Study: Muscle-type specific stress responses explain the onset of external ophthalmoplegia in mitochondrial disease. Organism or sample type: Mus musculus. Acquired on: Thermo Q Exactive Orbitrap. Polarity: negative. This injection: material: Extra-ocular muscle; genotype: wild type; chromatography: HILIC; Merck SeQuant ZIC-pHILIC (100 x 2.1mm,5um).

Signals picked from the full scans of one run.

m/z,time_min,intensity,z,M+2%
62.013,5.17,3.5e5,-,-
102.056,5.17,2.4e5,-,-
223.119,5.19,6.4e5,-,-
117.056,5.19,1.8e5,-,-
129.092,5.19,1.5e5,-,-
60.991,5.21,2.3e6,-,-
60.988,5.21,1.7e6,-,-
103.040,5.25,3.2e6,-,-
241.217,5.25,2.4e5,-,-
166.018,5.28,2.1e6,-,-
163.061,5.32,3.2e5,-,-
61.007,5.34,4.9e5,-,-
190.018,5.34,2.2e5,-,-
533.186,5.36,1.4e6,1,-
60.943,5.36,5.0e5,-,-
267.086,5.38,2.3e5,-,-
329.085,5.38,1.8e5,-,-
62.997,5.42,6.7e6,-,-
135.044,5.42,8.5e5,-,-
104.044,5.42,2.6e5,-,-
99.009,5.42,1.6e5,-,-
94.991,5.44,8.6e5,-,-
417.117,5.44,2.7e5,-,-
134.006,5.44,2.1e5,-,-
61.006,5.48,5.9e6,-,-
103.040,5.48,5.5e6,-,-
116.072,5.48,2.5e5,-,-
142.051,5.50,3.4e5,-,-
89.022,5.52,2.0e6,-,-
201.058,5.54,1.9e5,-,-
196.029,5.56,5.6e5,-,-
315.085,5.56,4.9e5,-,-
213.079,5.57,2.6e5,-,-
147.030,5.57,2.3e5,-,-
86.025,5.59,2.2e5,-,-
61.056,5.63,3.3e5,-,-
181.051,5.65,1.4e6,-,-
239.044,5.65,5.7e5,-,-
60.998,5.67,1.0e6,-,-
61.006,5.69,4.7e6,-,-
